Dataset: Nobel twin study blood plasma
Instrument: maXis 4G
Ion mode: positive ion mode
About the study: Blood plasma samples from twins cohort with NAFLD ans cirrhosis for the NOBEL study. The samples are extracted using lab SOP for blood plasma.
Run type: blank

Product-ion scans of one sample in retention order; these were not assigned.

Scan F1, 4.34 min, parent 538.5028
m/e | Int. (%)
:-: | :-:
83.0212 | 10
100.9851 | 13
168.9764 | 11
175.1024 | 12
211.9592 | 11
217.9333 | 11
229.1509 | 11
238.9501 | 11
240.9205 | 10
256.9614 | 10
279.1227 | 14
312.1453 | 11
313.9596 | 14
321.9433 | 10
321.9789 | 11
354.8949 | 11
371.9550 | 10
382.8111 | 11
384.9975 | 14
394.9926 | 11
395.0543 | 12
408.8125 | 13
427.0392 | 13
431.9478 | 11
442.4776 | 17
449.9514 | 14
457.9048 | 14
464.4349 | 10
467.0576 | 15
476.8125 | 10
487.4519 | 10
498.4994 | 50
499.0016 | 37
507.4965 | 100
508.0046 | 28
517.4955 | 11

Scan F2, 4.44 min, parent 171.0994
m/e | Int. (%)
:-: | :-:
84.9626 | 10
88.9070 | 9
105.1243 | 9
106.0174 | 12
117.9545 | 9
124.0832 | 10
125.0941 | 12
129.9547 | 7
130.9641 | 12
131.9328 | 9
132.9483 | 8
143.1169 | 11
146.9976 | 6
149.9414 | 8
150.0182 | 8
151.0505 | 18
152.0883 | 5
153.0901 | 10
157.0710 | 67
158.0810 | 12
165.0036 | 7
171.0998 | 100

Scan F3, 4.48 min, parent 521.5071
m/e | Int. (%)
:-: | :-:
76.9701 | 15
153.0259 | 12
155.9847 | 15
174.9237 | 16
185.0405 | 10
212.9369 | 11
233.9600 | 12
245.0297 | 12
254.1036 | 17
259.8532 | 12
263.0753 | 11
276.9537 | 10
299.9285 | 11
306.8756 | 16
324.9117 | 17
330.9589 | 12
334.9940 | 14
338.9802 | 11
350.9356 | 17
357.8907 | 11
362.9007 | 18
362.9755 | 11
372.9342 | 11
389.8735 | 10
391.9032 | 11
398.8305 | 11
403.4729 | 11
442.4864 | 12
451.4868 | 28
463.9892 | 12
474.9499 | 16
478.9939 | 12
498.4939 | 52
507.4991 | 100
507.9993 | 26
508.5122 | 16

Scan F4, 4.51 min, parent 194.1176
m/e | Int. (%)
:-: | :-:
107.0537 | 12
133.0999 | 4
133.9246 | 9
134.9475 | 9
134.9634 | 9
135.0460 | 23
137.0941 | 7
138.9648 | 6
139.0025 | 4
144.9612 | 10
148.9767 | 8
151.1099 | 10
159.1071 | 6
164.0607 | 9
171.0668 | 15
171.9774 | 6
174.0183 | 7
175.1392 | 6
181.9849 | 10
184.8772 | 5
194.1158 | 100

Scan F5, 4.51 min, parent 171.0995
m/e | Int. (%)
:-: | :-:
84.9614 | 26
109.0999 | 13
111.0795 | 11
125.0993 | 12
126.9528 | 16
130.0097 | 15
131.9297 | 10
137.0193 | 17
146.9584 | 11
146.9975 | 8
147.0529 | 12
148.9497 | 12
149.9413 | 12
153.0920 | 13
157.0732 | 25
167.9545 | 18
169.0594 | 10
171.0991 | 100

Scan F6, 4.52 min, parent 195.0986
m/e | Int. (%)
:-: | :-:
107.0781 | 21
111.0751 | 17
135.0440 | 100
135.9627 | 17
137.0585 | 22
142.9084 | 15
145.0285 | 22
150.9536 | 9
152.9984 | 18
153.0217 | 20
154.9935 | 12
173.0806 | 21
175.0790 | 17
188.9759 | 16

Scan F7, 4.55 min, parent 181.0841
m/e | Int. (%)
:-: | :-:
88.9290 | 12
97.9683 | 9
99.9397 | 8
113.9650 | 6
123.0450 | 14
123.0831 | 15
126.9805 | 8
130.9680 | 10
131.9733 | 9
134.1038 | 6
140.9596 | 8
141.9583 | 20
156.1385 | 8
156.9695 | 8
158.9801 | 11
159.0086 | 8
159.9684 | 9
163.0862 | 9
175.0349 | 7
181.0858 | 100

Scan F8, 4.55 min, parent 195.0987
m/e | Int. (%)
:-: | :-:
84.9314 | 34
89.0514 | 19
99.0861 | 38
114.9720 | 21
119.9452 | 23
121.0645 | 43
134.0276 | 30
134.9613 | 20
135.0452 | 38
137.0966 | 31
152.9729 | 14
152.9901 | 22
156.9997 | 30
166.9400 | 18
170.9834 | 34
172.9788 | 39
173.9785 | 18
179.0980 | 22
195.0973 | 100

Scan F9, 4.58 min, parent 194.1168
m/e | Int. (%)
:-: | :-:
84.9613 | 6
98.9847 | 7
117.0897 | 10
133.9749 | 9
135.0440 | 46
136.9377 | 6
137.1308 | 8
138.0670 | 10
138.9444 | 5
140.9114 | 7
146.9988 | 4
148.0021 | 6
149.9876 | 7
151.0194 | 8
166.0339 | 6
169.9600 | 11
173.0157 | 8
194.1159 | 100

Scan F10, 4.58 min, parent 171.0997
m/e | Int. (%)
:-: | :-:
82.0829 | 15
93.9521 | 13
97.0629 | 9
102.9639 | 19
106.0208 | 11
110.9730 | 11
111.0803 | 23
112.0702 | 15
118.9483 | 11
125.0988 | 27
125.9889 | 7
131.9290 | 10
132.0010 | 9
138.0455 | 14
138.9782 | 5
139.1582 | 8
147.0652 | 15
148.0688 | 18
150.0955 | 10
153.0861 | 14
157.0714 | 10
160.1545 | 7
165.0083 | 12
171.0998 | 100

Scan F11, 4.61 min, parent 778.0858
m/e | Int. (%)
:-: | :-:
83.0220 | 11
175.0268 | 17
181.0850 | 20
184.9278 | 12
195.1010 | 16
197.0405 | 12
222.9088 | 15
225.9468 | 10
236.9615 | 13
270.0342 | 10
271.0278 | 9
280.9775 | 12
299.0587 | 13
317.0384 | 12
328.7675 | 11
343.0856 | 11
354.0783 | 9
381.0640 | 14
405.3755 | 11
408.8278 | 10
413.2841 | 13
456.8032 | 10
464.0326 | 13
498.9832 | 15
547.1024 | 14
581.2095 | 13
611.9973 | 10
628.0687 | 10
636.5968 | 13
646.1362 | 14
667.5325 | 12
684.5518 | 10
686.5657 | 10
689.3105 | 11
693.9940 | 100
700.0549 | 21

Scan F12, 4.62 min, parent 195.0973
m/e | Int. (%)
:-: | :-:
91.0549 | 24
123.0092 | 41
135.0430 | 100
140.9942 | 17
170.9771 | 37
175.9403 | 33
175.9792 | 23
177.0117 | 33
177.0684 | 32
179.0797 | 57
184.0944 | 51
188.9506 | 38
195.0997 | 28

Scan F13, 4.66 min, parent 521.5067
m/e | Int. (%)
:-: | :-:
158.9501 | 10
161.9391 | 9
168.9826 | 8
182.0834 | 10
200.9862 | 8
239.1254 | 9
253.1069 | 8
254.9671 | 9
262.9521 | 8
263.9647 | 8
267.2697 | 11
300.7713 | 10
317.2044 | 8
328.0114 | 9
333.0692 | 10
336.7172 | 9
337.4088 | 14
399.8857 | 9
415.7402 | 8
434.8993 | 8
442.4937 | 19
451.4958 | 22
452.0001 | 9
453.9459 | 13
454.9355 | 11
460.4928 | 9
462.9818 | 13
469.2636 | 9
474.9532 | 10
498.4924 | 89
498.9962 | 23
507.4988 | 100
507.9958 | 28
511.0001 | 8
516.4819 | 10
516.5105 | 10

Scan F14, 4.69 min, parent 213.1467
m/e | Int. (%)
:-: | :-:
84.9592 | 20
95.0856 | 15
97.9903 | 7
102.9723 | 8
113.9868 | 10
125.9854 | 13
131.9268 | 21
136.9055 | 9
143.9955 | 23
146.9931 | 5
149.9395 | 20
150.0996 | 7
152.9286 | 8
153.0185 | 11
157.0099 | 10
159.0489 | 11
162.0057 | 13
167.9536 | 6
172.9588 | 9
187.0039 | 9
187.0325 | 6
195.1265 | 9
195.9520 | 7
201.0646 | 6
209.0365 | 9
213.1475 | 100

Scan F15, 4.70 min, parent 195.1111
m/e | Int. (%)
:-: | :-:
80.0302 | 7
98.9872 | 46
107.0286 | 17
111.0472 | 18
123.0410 | 13
125.0332 | 7
126.9631 | 17
129.0059 | 12
133.9305 | 14
135.0424 | 50
137.9684 | 18
141.9727 | 13
153.0700 | 16
158.0126 | 11
164.0639 | 20
170.9879 | 18
171.9669 | 18
190.9633 | 19
192.1083 | 14
195.1139 | 100

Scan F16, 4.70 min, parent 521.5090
m/e | Int. (%)
:-: | :-:
160.9040 | 10
178.0521 | 13
186.9882 | 13
200.9368 | 11
202.9587 | 10
230.9557 | 11
239.0479 | 11
241.0006 | 16
252.8179 | 10
263.8994 | 9
293.1345 | 13
306.0041 | 14
309.0072 | 9
310.9499 | 7
317.1620 | 13
328.9098 | 9
332.9745 | 14
342.9209 | 8
353.0748 | 16
369.0035 | 9
381.9132 | 11
383.0138 | 16
395.8882 | 10
413.9448 | 10
451.4936 | 16
457.8401 | 13
479.1280 | 9
479.2106 | 10
484.2903 | 11
495.1125 | 10
498.4948 | 36
498.7014 | 12
498.9946 | 21
499.4910 | 12
507.5011 | 100
507.9885 | 9

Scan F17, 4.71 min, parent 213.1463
m/e | Int. (%)
:-: | :-:
83.0213 | 9
84.9609 | 9
93.0744 | 8
98.9719 | 9
125.9869 | 21
129.9078 | 4
134.9619 | 10
143.9973 | 15
145.9832 | 10
147.9623 | 10
149.9415 | 16
152.9724 | 6
155.0132 | 6
162.0067 | 26
172.0123 | 8
181.0302 | 7
186.9882 | 11
192.0429 | 7
194.9149 | 5
195.1435 | 13
201.1059 | 14
213.1461 | 100

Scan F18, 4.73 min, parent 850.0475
m/e | Int. (%)
:-: | :-:
149.9480 | 5
176.0033 | 7
185.9510 | 5
187.0950 | 4
223.9956 | 5
233.0033 | 5
243.9356 | 5
250.9107 | 7
259.9471 | 4
264.8044 | 6
284.9553 | 6
324.8430 | 5
328.9675 | 4
338.9365 | 5
344.9105 | 4
357.0019 | 6
359.0883 | 5
359.9441 | 13
391.9312 | 4
450.8398 | 4
451.9541 | 4
461.9557 | 5
504.7494 | 4
563.9704 | 6
605.2376 | 4
658.8976 | 5
675.9950 | 12
690.9089 | 5
719.3442 | 4
739.4151 | 5
765.2010 | 4
807.9990 | 100
808.6686 | 4
808.9824 | 6
809.0300 | 13
850.0441 | 21

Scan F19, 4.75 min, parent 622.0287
m/e | Int. (%)
:-: | :-:
83.0211 | 2
139.0043 | 2
170.9665 | 2
183.0100 | 2
204.9804 | 2
207.9504 | 2
215.1386 | 2
228.9174 | 2
232.9202 | 3
243.9298 | 2
244.9296 | 3
245.9382 | 3
247.9332 | 2
251.9822 | 2
254.9317 | 2
268.9195 | 2
274.9284 | 2
287.9431 | 4
289.9419 | 4
290.9247 | 2
291.9445 | 3
329.9585 | 2
331.9584 | 3
349.9612 | 3
393.9701 | 3
395.9699 | 2
415.9797 | 2
439.0658 | 2
476.9923 | 2
477.9795 | 3
502.9346 | 2
505.4264 | 2
540.0069 | 18
540.9927 | 2
558.0086 | 4
622.0299 | 100

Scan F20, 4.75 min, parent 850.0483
m/e | Int. (%)
:-: | :-:
83.0220 | 3
108.0402 | 3
165.9455 | 4
167.9384 | 3
209.9516 | 3
221.9474 | 4
225.9245 | 3
228.9104 | 5
245.9357 | 6
246.9214 | 5
277.0993 | 4
297.9260 | 4
320.9187 | 6
358.9266 | 4
389.7747 | 6
401.9497 | 4
478.9197 | 3
489.1230 | 5
521.9647 | 4
526.7685 | 4
563.9659 | 6
564.9539 | 7
583.8878 | 4
600.8483 | 3
610.3305 | 3
651.0012 | 4
675.9766 | 4
677.0018 | 4
698.4761 | 4
699.2123 | 5
763.0603 | 4
807.8917 | 5
807.9996 | 100
809.0012 | 22
847.9320 | 4
850.0513 | 12

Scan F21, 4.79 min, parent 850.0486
m/e | Int. (%)
:-: | :-:
127.0351 | 7
169.0835 | 7
175.9879 | 12
209.0838 | 6
218.9646 | 5
228.9082 | 7
230.9221 | 6
236.9593 | 7
244.7866 | 5
245.9386 | 5
246.8360 | 5
257.9356 | 6
263.9432 | 5
267.9372 | 6
319.9311 | 8
322.2531 | 5
337.9442 | 7
339.9861 | 5
346.9728 | 6
387.1100 | 5
434.9509 | 5
443.5292 | 5
543.8423 | 5
611.0493 | 5
639.8341 | 7
675.0007 | 7
675.9819 | 9
691.8766 | 7
697.2288 | 8
707.2253 | 6
730.7476 | 6
754.9373 | 6
807.9963 | 100
808.9987 | 35
809.9980 | 8
840.1057 | 7

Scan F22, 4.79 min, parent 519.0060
m/e | Int. (%)
:-: | :-:
123.0782 | 14
155.0053 | 20
166.8673 | 17
177.1312 | 14
189.0460 | 11
195.1044 | 14
200.9375 | 11
238.9368 | 10
259.9290 | 15
264.8174 | 10
267.2708 | 21
275.9629 | 12
280.9059 | 13
291.0932 | 16
293.0380 | 16
294.9640 | 10
297.9674 | 12
305.0444 | 15
313.2057 | 13
329.0515 | 12
353.1173 | 11
354.8452 | 15
360.7565 | 10
379.9391 | 14
391.0084 | 15
393.8882 | 16
396.0506 | 10
415.2566 | 13
428.9244 | 13
451.4066 | 10
481.1525 | 17
498.4919 | 12
499.4759 | 20
507.4989 | 100
507.9745 | 14
516.5059 | 17

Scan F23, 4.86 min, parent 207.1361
m/e | Int. (%)
:-: | :-:
84.9590 | 10
100.9907 | 9
102.9725 | 5
121.0326 | 5
125.0004 | 6
125.9863 | 5
130.0486 | 5
132.9704 | 6
143.9978 | 9
146.1041 | 3
149.0544 | 5
162.0074 | 6
164.1183 | 8
166.1157 | 3
179.0140 | 5
182.1237 | 4
185.0322 | 3
189.1619 | 6
195.9842 | 6
197.0335 | 5
207.1352 | 100

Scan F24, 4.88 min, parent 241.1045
m/e | Int. (%)
:-: | :-:
99.0452 | 9
142.9608 | 9
145.1006 | 8
146.9976 | 10
154.9796 | 13
156.1230 | 6
159.0092 | 11
159.9667 | 9
161.0103 | 9
162.9224 | 11
169.0212 | 6
172.0123 | 12
172.9948 | 11
175.9797 | 8
186.8711 | 11
203.0283 | 15
207.0013 | 8
212.0935 | 14
217.7522 | 4
221.1327 | 16
222.8933 | 16
241.1069 | 100

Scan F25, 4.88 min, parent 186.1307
m/e | Int. (%)
:-: | :-:
75.0274 | 25
84.9589 | 77
85.0645 | 7
95.0867 | 14
98.9868 | 13
101.0368 | 14
107.0513 | 10
112.9234 | 14
116.9720 | 10
120.9563 | 11
127.0748 | 16
132.9667 | 7
143.9538 | 7
145.1026 | 29
154.9645 | 5
159.0437 | 9
161.0275 | 16
163.1155 | 100
165.1180 | 12
167.1417 | 13
177.0167 | 9
181.1306 | 25
182.1293 | 18

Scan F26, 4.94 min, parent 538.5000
m/e | Int. (%)
:-: | :-:
138.0995 | 12
143.0171 | 13
150.9606 | 10
162.8851 | 11
230.8089 | 9
256.9641 | 11
258.9869 | 11
264.8316 | 12
268.9187 | 10
279.0299 | 9
290.8711 | 12
322.0102 | 11
322.9035 | 9
374.0867 | 9
375.0622 | 11
376.9455 | 13
378.8485 | 10
380.3546 | 10
382.4348 | 10
392.0054 | 11
395.4762 | 14
406.9840 | 12
422.9525 | 16
425.1820 | 10
441.3882 | 12
451.4860 | 13
480.9879 | 14
498.4879 | 42
498.8785 | 10
505.1182 | 11
507.5016 | 100
508.0224 | 13
508.5007 | 9
510.4883 | 10
516.5020 | 30
524.1319 | 11

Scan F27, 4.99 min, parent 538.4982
m/e | Int. (%)
:-: | :-:
113.9890 | 15
140.9966 | 14
145.0175 | 19
149.0194 | 13
200.0704 | 20
259.9355 | 13
260.9576 | 16
277.9265 | 15
284.8900 | 15
294.9198 | 21
307.8859 | 16
321.9324 | 14
330.8387 | 13
350.9145 | 20
351.1197 | 16
357.9925 | 15
359.0038 | 15
365.8473 | 13
369.2323 | 14
403.9113 | 15
439.1131 | 16
445.2246 | 19
451.0463 | 12
475.7679 | 12
480.3924 | 15
480.4768 | 23
498.4917 | 79
498.8216 | 19
498.9314 | 12
499.7924 | 13
503.8828 | 20
507.4968 | 100
507.8137 | 16
507.9876 | 20
509.9990 | 12
536.9594 | 18

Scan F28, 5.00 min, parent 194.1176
m/e | Int. (%)
:-: | :-:
135.0458 | 45
138.0677 | 9
141.9762 | 10
154.0463 | 10
168.0348 | 12
168.1199 | 9
170.9745 | 11
177.1259 | 4
188.9682 | 11
194.1200 | 100

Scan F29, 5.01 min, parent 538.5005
m/e | Int. (%)
:-: | :-:
118.9790 | 13
168.9757 | 9
188.9479 | 8
211.0694 | 9
228.9668 | 22
229.9246 | 17
230.9029 | 11
248.9139 | 12
254.9466 | 11
282.8397 | 11
283.0186 | 11
295.1290 | 14
306.8855 | 12
309.0727 | 14
321.1160 | 12
323.1126 | 9
325.1377 | 9
329.8402 | 12
330.9545 | 11
344.0705 | 9
356.0407 | 11
397.2044 | 12
410.1653 | 13
415.9098 | 9
434.3864 | 10
436.6700 | 12
443.1562 | 11
445.3846 | 13
448.8452 | 13
459.1292 | 11
459.8490 | 9
460.9078 | 9
498.4971 | 54
498.9987 | 47
500.2792 | 13
507.4957 | 100

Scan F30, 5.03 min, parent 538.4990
m/e | Int. (%)
:-: | :-:
80.9475 | 15
113.9861 | 25
167.9891 | 19
183.0025 | 20
230.9258 | 16
244.0176 | 17
249.0009 | 18
308.0023 | 17
313.3733 | 17
321.9376 | 14
323.7354 | 18
324.8808 | 15
325.2677 | 17
331.2020 | 15
347.8316 | 20
350.0077 | 20
359.0170 | 18
359.1975 | 17
374.7288 | 17
383.0746 | 24
392.9618 | 21
413.9386 | 16
420.4493 | 16
451.0659 | 16
451.4933 | 17
453.9526 | 15
453.9829 | 18
481.8148 | 17
498.4918 | 100
498.9998 | 38
499.9383 | 15
507.4156 | 17
507.4915 | 90
516.5042 | 16
516.7561 | 17
519.0101 | 17

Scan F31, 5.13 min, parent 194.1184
m/e | Int. (%)
:-: | :-:
82.9413 | 12
98.9851 | 11
108.9878 | 4
125.0217 | 14
134.9672 | 14
135.0037 | 7
135.0436 | 18
137.0598 | 6
144.9585 | 9
146.9956 | 7
152.9565 | 11
152.9775 | 18
165.0041 | 11
167.0208 | 9
170.9781 | 13
178.1342 | 22
192.0547 | 15
194.1198 | 100

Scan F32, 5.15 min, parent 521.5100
m/e | Int. (%)
:-: | :-:
244.9702 | 16
248.9103 | 14
250.8910 | 18
296.9812 | 17
300.8586 | 11
332.1072 | 12
350.1262 | 12
386.9508 | 12
390.9886 | 12
395.4812 | 12
396.2055 | 17
400.9977 | 22
401.9709 | 15
405.1696 | 15
414.6843 | 12
422.8727 | 14
436.8508 | 12
451.4833 | 14
453.7678 | 12
460.5013 | 15
460.9330 | 12
462.9483 | 16
464.0003 | 16
474.0136 | 13
477.1807 | 17
498.4909 | 100
498.6715 | 20
498.9945 | 23
499.1304 | 12
499.1760 | 15
499.9917 | 21
500.4895 | 25
507.5027 | 59
507.9948 | 31
510.5060 | 15
516.5073 | 15

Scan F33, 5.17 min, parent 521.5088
m/e | Int. (%)
:-: | :-:
82.9431 | 13
123.0418 | 13
129.0377 | 12
131.0016 | 14
148.8941 | 13
166.9874 | 16
193.0898 | 18
196.0062 | 11
213.0235 | 15
216.8795 | 13
227.0602 | 18
229.9181 | 13
234.9684 | 11
259.9580 | 15
294.0195 | 14
317.9407 | 13
339.9392 | 14
344.9295 | 13
346.9364 | 13
349.9917 | 13
352.2643 | 13
373.0240 | 17
375.0670 | 12
412.0553 | 10
432.8938 | 12
436.9023 | 13
446.0276 | 12
451.4807 | 15
452.9819 | 13
453.4863 | 19
453.9587 | 15
485.5608 | 13
498.4914 | 65
499.0146 | 12
503.9012 | 17
507.4998 | 100

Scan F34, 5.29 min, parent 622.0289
m/e | Int. (%)
:-: | :-:
140.0674 | 2
168.1225 | 2
186.9601 | 2
211.9263 | 3
212.9148 | 2
223.9375 | 2
225.9376 | 3
228.8738 | 2
243.9423 | 2
250.9147 | 2
254.9311 | 2
267.9419 | 3
272.9396 | 2
274.9355 | 1
287.9467 | 2
289.1026 | 2
291.9396 | 2
292.9215 | 2
311.9518 | 2
334.9373 | 2
349.9695 | 3
351.9496 | 2
373.8484 | 2
381.1099 | 2
393.9660 | 3
414.9991 | 2
431.0129 | 2
444.9322 | 2
475.9949 | 3
507.0988 | 2
534.9894 | 1
540.0062 | 10
552.4275 | 3
558.0147 | 4
579.4285 | 2
622.0320 | 100

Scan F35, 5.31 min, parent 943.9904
m/e | Int. (%)
:-: | :-:
93.0514 | 10
100.0762 | 7
154.9298 | 8
201.1255 | 7
240.0518 | 5
256.8104 | 18
274.1000 | 13
288.0914 | 4
297.1902 | 11
305.0546 | 8
330.9423 | 6
376.8684 | 9
386.8369 | 8
387.8781 | 7
407.8631 | 7
408.9249 | 5
474.9492 | 8
477.9286 | 5
479.2625 | 10
508.5837 | 5
528.1707 | 4
572.9752 | 7
596.0736 | 7
612.2525 | 10
656.6819 | 9
674.0850 | 6
678.9173 | 12
680.6593 | 7
750.5806 | 5
772.0109 | 7
775.6481 | 7
786.7233 | 12
791.1946 | 9
829.5237 | 6
831.5193 | 14
943.9963 | 100

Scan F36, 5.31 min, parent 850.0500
m/e | Int. (%)
:-: | :-:
96.9200 | 5
134.0034 | 5
149.9476 | 4
164.9589 | 4
169.9989 | 4
175.9884 | 7
186.9336 | 4
206.0769 | 4
224.8203 | 6
227.9255 | 6
250.9035 | 4
254.8999 | 4
257.9344 | 4
259.0919 | 4
299.7173 | 4
319.9350 | 5
327.9835 | 4
339.9398 | 4
357.9447 | 4
368.9749 | 5
370.8973 | 4
414.8662 | 5
445.0140 | 4
460.8852 | 4
471.9345 | 5
543.9592 | 8
558.7130 | 5
675.9754 | 6
676.9907 | 5
693.9954 | 14
807.8881 | 5
807.9996 | 100
808.1156 | 4
809.0024 | 29
810.0019 | 5
850.0522 | 16

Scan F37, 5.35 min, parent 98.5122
m/e | Int. (%)
:-: | :-:
77.9984 | 16
85.0227 | 11
86.0076 | 7
87.0043 | 100
88.0037 | 12
94.0270 | 4
96.0104 | 70
96.9954 | 13

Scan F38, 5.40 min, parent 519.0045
m/e | Int. (%)
:-: | :-:
105.0682 | 16
181.0165 | 17
190.9757 | 13
196.9753 | 18
200.9357 | 16
210.9163 | 18
223.0655 | 12
227.9266 | 17
246.9160 | 14
250.9130 | 14
262.9163 | 19
267.1218 | 22
273.9682 | 24
287.8878 | 16
288.0452 | 15
300.9583 | 15
315.1883 | 20
335.1403 | 32
337.2050 | 17
340.8599 | 18
361.9255 | 13
374.0073 | 18
392.0179 | 12
432.0279 | 17
437.0449 | 22
442.2509 | 20
442.5396 | 29
460.4897 | 17
480.4904 | 20
489.0185 | 15
489.9854 | 21
493.9756 | 17
498.4251 | 17
498.4830 | 14
507.5013 | 100
507.9922 | 16

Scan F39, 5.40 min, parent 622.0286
m/e | Int. (%)
:-: | :-:
86.9871 | 3
164.9514 | 3
167.0193 | 3
186.9644 | 2
203.9836 | 2
206.9721 | 3
212.9028 | 2
225.9300 | 9
226.9755 | 3
227.9300 | 11
228.9093 | 4
241.9478 | 3
245.9377 | 5
247.9350 | 5
248.9177 | 9
250.9157 | 3
252.9218 | 2
253.0004 | 3
267.9441 | 6
287.9483 | 4
288.9248 | 2
289.9398 | 7
291.9421 | 4
308.9715 | 2
331.9577 | 4
339.2153 | 2
351.9557 | 3
353.9578 | 4
373.9684 | 7
393.9814 | 3
474.9434 | 3
477.9775 | 6
539.9991 | 15
558.0181 | 7
615.8453 | 2
622.0300 | 100

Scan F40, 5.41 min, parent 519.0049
m/e | Int. (%)
:-: | :-:
86.0985 | 20
155.0724 | 22
158.9906 | 20
209.9448 | 14
227.9331 | 16
234.8711 | 12
238.9762 | 18
255.0791 | 23
293.1762 | 16
295.0429 | 15
307.1586 | 17
313.1470 | 19
317.0594 | 13
321.9233 | 17
340.9106 | 15
381.2585 | 15
431.9561 | 13
444.8148 | 20
451.5001 | 28
452.8796 | 13
454.7079 | 21
456.9685 | 16
457.2083 | 13
462.9599 | 14
470.0966 | 14
476.8632 | 18
476.9673 | 12
484.9176 | 14
498.4934 | 79
498.9946 | 39
500.9751 | 14
501.0026 | 16
506.5667 | 13
507.4988 | 100
507.9882 | 13
508.5072 | 20
